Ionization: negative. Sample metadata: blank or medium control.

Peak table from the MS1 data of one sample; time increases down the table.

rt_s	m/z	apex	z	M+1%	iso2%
98	447.1320	2.7e5	-	-	-
98	297.2421	2.0e5	-	-	-
100	185.9930	2.9e6	1	10	-
100	313.0771	2.8e6	-	-	-
100	311.0980	1.7e6	-	-	-
100	373.0432	7.3e5	-	-	-
100	315.0734	5.4e5	-	-	-
100	297.0458	5.4e5	-	-	-
100	314.0766	4.6e5	-	-	-
100	447.0612	2.5e5	-	-	-
102	239.0584	1.1e7	-	-	-
102	240.0572	1.4e6	-	-	-
102	199.1689	1.1e6	1	14	-
102	241.0552	1.1e6	-	-	-
102	355.1660	3.9e5	-	-	-
102	181.0273	3.8e5	-	-	-
102	167.0185	3.6e5	-	-	-
102	412.1871	2.0e5	-	-	-
102	248.0788	1.9e5	-	-	-
104	223.0276	3.8e6	-	-	-
104	171.1375	1.8e6	1	11	-
104	299.0250	1.5e6	-	-	-
104	385.1766	6.6e5	1	26	-
104	281.0415	4.6e5	-	-	-
104	185.1532	4.1e5	-	-	-
104	225.0236	4.0e5	-	-	-
104	224.0265	3.5e5	-	-	-
104	213.1845	2.7e5	-	-	-
105	222.0407	1.2e6	-	-	-
105	150.0005	4.8e5	-	-	-
105	241.0376	4.0e5	-	-	-
105	263.0312	3.5e5	-	-	-
105	213.1482	1.9e5	-	-	-
108	157.1218	1.1e7	1	8	-
108	149.0080	2.9e6	-	-	-
108	163.0597	1.9e5	-	-	-
108	151.0048	1.9e5	-	-	-
109	165.0394	3.1e7	1	3	6
109	166.0389	2.7e6	-	-	-
109	173.1167	1.8e6	-	-	-
